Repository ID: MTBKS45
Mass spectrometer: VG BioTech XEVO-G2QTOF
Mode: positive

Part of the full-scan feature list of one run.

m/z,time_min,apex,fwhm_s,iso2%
258.888,13.13,4.6e2,1,-
236.938,13.13,2.9e2,2,-
154.967,13.13,3.6e2,5,-
200.998,13.14,3.5e2,1,-
182.963,13.14,5.5e2,3,-
184.990,13.14,3.1e2,1,-
201.003,13.16,2.6e2,1,-
184.964,13.16,2.7e2,1,-
156.966,13.17,3.6e2,5,-
258.887,13.17,4.4e2,1,-
169.977,13.17,3.1e2,2,-
142.961,13.18,4.3e2,1,-
158.002,13.18,3.8e2,2,-
176.969,13.18,2.6e2,1,-
110.521,13.19,2.6e2,1,-
128.955,13.20,2.7e2,1,-
176.973,13.20,2.9e2,1,-
112.018,13.20,4.2e2,1,-
246.866,13.20,2.6e2,1,-
171.995,13.20,2.8e2,1,-
142.964,13.20,3.2e2,1,-
169.975,13.21,3.6e2,1,-
154.965,13.21,2.7e2,1,-
258.887,13.22,3.3e2,4,-
145.932,13.22,3.1e2,1,-
110.519,13.22,2.9e2,0,-
142.958,13.23,3.9e2,1,-
169.978,13.24,3.1e2,1,-
258.890,13.25,3.4e2,3,-
154.967,13.25,3.7e2,3,-
126.972,13.25,2.7e2,2,-
112.016,13.26,2.8e2,3,-
145.931,13.29,3.1e2,4,-
158.003,13.29,4.8e2,1,-
184.984,13.29,3.1e2,3,-
258.884,13.30,2.7e2,2,-
182.963,13.32,4.6e2,0,-
171.149,13.32,2.9e2,2,-
163.940,13.33,3.0e2,1,-
139.964,13.33,4.1e2,4,-
158.007,13.33,3.0e2,1,-
182.964,13.34,4.3e2,1,-
154.969,13.34,3.1e2,1,-
139.961,13.34,3.2e2,2,-
145.930,13.36,3.1e2,2,-
143.960,13.36,5.5e2,2,-
258.887,13.36,3.0e2,1,-
176.973,13.37,3.3e2,1,-
118.942,13.37,3.2e2,4,-
110.021,13.37,4.7e2,2,-
182.962,13.37,3.5e2,2,-
156.967,13.38,3.1e2,1,-
154.971,13.39,2.8e2,1,-
139.964,13.39,3.9e2,3,-
142.961,13.40,5.1e2,2,-
135.946,13.40,3.5e2,5,-
154.967,13.40,3.4e2,3,-
118.945,13.40,2.9e2,1,-
163.942,13.40,2.7e2,2,-
184.988,13.41,3.6e2,1,-
118.945,13.42,2.9e2,2,-
111.022,13.43,3.1e2,1,-
176.973,13.43,3.6e2,2,-
158.002,13.43,2.7e2,1,-
184.984,13.43,3.4e2,1,-
142.962,13.44,4.4e2,2,-
145.930,13.45,3.1e2,2,-
184.987,13.45,3.5e2,1,-
143.958,13.46,4.1e2,3,-
184.987,13.47,3.4e2,0,-
110.019,13.48,2.7e2,0,-
111.020,13.49,2.7e2,2,-
117.935,13.49,2.9e2,2,-
142.961,13.50,3.9e2,2,-
163.940,13.50,2.9e2,1,-
182.962,13.50,2.6e2,3,-
139.964,13.51,3.3e2,4,-
142.965,13.51,3.3e2,0,-
186.953,13.52,5.2e2,1,-
143.960,13.52,3.9e2,4,-
128.951,13.52,3.8e2,3,-
145.930,13.53,3.5e2,2,-
176.972,13.53,3.3e2,1,-
118.944,13.54,4.3e2,1,-
182.964,13.56,3.2e2,2,-
182.990,13.56,2.8e2,1,-
143.960,13.56,4.1e2,2,-
142.958,13.56,3.0e2,1,-
145.930,13.57,3.0e2,1,-
135.946,13.58,6.1e2,6,-
142.962,13.58,4.6e2,1,-
163.940,13.58,2.9e2,2,-
176.972,13.60,3.0e2,6,-
182.983,13.61,2.8e2,1,-
184.987,13.62,3.7e2,1,-
128.952,13.63,3.4e2,3,-
143.959,13.63,4.5e2,4,-
139.964,13.63,3.1e2,4,-
182.984,13.64,4.4e2,1,50
118.943,13.65,5.2e2,3,-
143.959,13.65,4.4e2,2,-
142.959,13.65,3.9e2,2,-
163.943,13.65,3.5e2,2,-
117.936,13.66,2.6e2,4,-
182.962,13.66,3.3e2,3,-
143.962,13.67,3.5e2,1,-
186.959,13.68,4.6e2,2,-
182.986,13.68,5.3e2,4,-
142.961,13.69,3.1e2,1,-
158.001,13.69,3.2e2,1,-
142.959,13.70,2.9e2,1,-
163.941,13.70,4.7e2,2,-
139.964,13.70,3.0e2,1,-
182.983,13.72,2.8e2,1,-
186.957,13.73,6.0e2,1,-
182.962,13.74,3.1e2,1,-
184.988,13.75,2.6e2,1,-
142.961,13.76,2.8e2,4,-
176.969,13.76,3.1e2,1,-
117.936,13.77,2.8e2,1,-
184.984,13.77,3.0e2,0,-
139.964,13.78,2.6e2,2,-
145.929,13.79,2.9e2,2,-
182.986,13.79,4.4e2,1,-
128.950,13.80,2.9e2,3,-
143.957,13.80,3.2e2,2,-
163.940,13.81,2.8e2,3,-
143.960,13.82,4.8e2,7,-
176.971,13.83,2.7e2,3,-
163.943,13.84,3.1e2,2,-
184.987,13.84,2.7e2,1,-
182.985,13.84,5.3e2,1,-
128.950,13.84,3.4e2,2,-
118.943,13.85,5.1e2,5,-
142.961,13.86,2.8e2,1,-
143.959,13.88,4.1e2,2,-
142.962,13.89,3.0e2,1,-
113.965,13.90,3.9e2,2,-
145.929,13.90,3.2e2,1,-
163.941,13.90,5.1e2,1,-
117.936,13.91,2.9e2,1,-
182.988,13.91,2.6e2,1,-
130.967,13.92,3.1e2,1,-
143.958,13.93,4.3e2,1,-
128.951,13.93,2.7e2,1,-
176.975,13.95,3.1e2,1,-
176.971,13.96,3.8e2,1,-
130.966,13.96,2.6e2,3,-
186.957,13.96,5.9e2,1,-
182.964,13.97,3.6e2,1,-
163.942,13.97,3.6e2,1,-
186.956,13.97,4.8e2,0,-
182.985,13.98,3.9e2,1,-
128.952,13.98,4.1e2,1,-
143.958,13.98,3.6e2,1,-
163.938,13.99,4.7e2,1,-
117.936,13.99,3.2e2,2,-
186.962,14.01,4.0e2,1,-
182.985,14.02,2.8e2,1,-
145.932,14.02,2.6e2,1,-
143.960,14.04,4.6e2,3,-
176.970,14.04,2.6e2,1,-
128.950,14.04,3.3e2,2,-
145.931,14.06,2.7e2,3,-
159.969,14.07,6.0e2,1,-
143.962,14.07,3.9e2,0,-
176.975,14.07,2.8e2,1,-
176.973,14.08,4.4e2,1,-
139.965,14.08,3.3e2,1,-
159.971,14.08,5.5e2,1,-
176.971,14.10,2.9e2,1,-
186.955,14.12,5.8e2,1,-
128.952,14.12,2.6e2,3,-
186.957,14.13,6.1e2,4,-
182.985,14.14,2.8e2,1,-
143.964,14.14,2.6e2,1,-
163.941,14.14,4.1e2,2,-
113.964,14.14,3.3e2,3,-
117.936,14.16,3.1e2,1,-
163.939,14.16,3.0e2,1,-
130.966,14.18,4.1e2,8,-
176.973,14.19,3.2e2,2,-
118.945,14.19,4.3e2,1,-
113.964,14.19,4.3e2,1,-
182.986,14.20,2.9e2,1,-
145.931,14.20,3.4e2,2,-
118.942,14.20,3.4e2,2,-
182.985,14.23,2.9e2,1,-
163.936,14.23,2.6e2,1,-
113.963,14.25,4.9e2,1,-
117.937,14.25,4.1e2,1,-
143.960,14.25,2.9e2,4,-
184.986,14.26,3.0e2,0,-
163.941,14.27,3.8e2,9,-
159.972,14.27,4.4e2,1,-
159.967,14.28,6.2e2,1,-
182.986,14.31,3.1e2,2,-
130.965,14.31,2.7e2,3,-
135.946,14.32,6.0e2,4,-
143.960,14.32,2.9e2,2,-
163.939,14.33,4.2e2,2,-
128.951,14.33,3.2e2,2,-
182.986,14.34,3.5e2,1,-
113.963,14.35,4.3e2,2,-
143.957,14.35,3.1e2,1,-
130.966,14.36,3.1e2,1,-
117.937,14.36,2.9e2,2,-
117.933,14.36,2.8e2,0,-
176.971,14.37,2.6e2,5,-
186.959,14.37,5.2e2,1,-
145.928,14.37,3.4e2,1,-
139.963,14.37,2.7e2,2,-
117.935,14.39,3.2e2,1,-
182.984,14.40,3.4e2,1,-
113.966,14.41,2.6e2,2,-
143.959,14.41,3.6e2,3,-
145.931,14.41,2.9e2,0,-
158.003,14.41,3.3e2,1,-
186.957,14.43,6.0e2,5,-
118.942,14.44,3.0e2,1,-
143.958,14.44,3.3e2,1,-
186.959,14.44,4.3e2,1,-
143.961,14.45,2.9e2,3,-
118.945,14.46,2.6e2,1,-
163.938,14.47,4.0e2,1,-
159.968,14.47,6.0e2,5,-
163.941,14.48,3.0e2,2,-
176.973,14.50,3.0e2,1,-
117.934,14.50,2.8e2,1,-
163.940,14.50,3.6e2,2,-
159.974,14.55,2.7e2,1,-
159.965,14.55,4.7e2,2,-
182.987,14.55,4.1e2,1,-
143.959,14.56,4.2e2,8,-
130.970,14.56,2.9e2,1,-
128.951,14.57,4.1e2,6,-
186.958,14.57,5.3e2,1,-
130.966,14.57,3.5e2,2,-
159.968,14.58,5.2e2,1,-
130.969,14.59,3.4e2,1,-
176.972,14.59,2.9e2,4,-
145.930,14.59,2.8e2,4,-
117.936,14.59,2.6e2,1,-
135.948,14.60,2.7e2,1,-
159.970,14.60,6.2e2,2,-
186.956,14.61,5.6e2,6,-
113.961,14.61,3.2e2,1,-
113.964,14.61,4.5e2,1,-
117.935,14.61,2.6e2,1,-
159.969,14.63,5.5e2,4,-
143.959,14.64,3.9e2,1,-
186.958,14.65,6.3e2,2,-
158.002,14.66,2.9e2,1,-
176.972,14.68,2.9e2,2,-
130.967,14.68,4.5e2,1,-
163.941,14.69,3.9e2,1,-
158.005,14.69,2.8e2,1,-
145.931,14.69,3.4e2,1,-
176.974,14.69,2.7e2,1,-
117.935,14.70,2.9e2,1,-
176.970,14.70,3.2e2,2,-
142.960,14.71,2.8e2,1,-
159.966,14.72,4.1e2,4,-
130.966,14.73,5.6e2,3,-
135.946,14.74,5.5e2,1,-
182.985,14.74,2.9e2,2,-
113.964,14.75,3.3e2,4,-
145.931,14.75,3.3e2,1,-
117.935,14.75,2.7e2,1,-
143.959,14.76,4.0e2,2,-
128.952,14.77,3.3e2,3,-
143.959,14.80,3.4e2,1,-
130.964,14.82,3.7e2,1,-
143.958,14.84,3.4e2,1,-
113.964,14.86,3.9e2,1,-
130.967,14.86,3.6e2,1,-
143.958,14.87,4.0e2,3,-
163.941,14.87,3.9e2,1,-
128.951,14.88,3.3e2,1,-
117.934,14.90,2.9e2,1,-
113.962,14.90,3.2e2,0,-
143.961,14.91,3.0e2,1,-
176.971,14.92,4.5e2,1,-
145.929,14.92,3.1e2,1,-
182.985,14.93,3.4e2,1,-
176.969,14.96,2.6e2,0,-
130.969,14.96,2.7e2,2,-
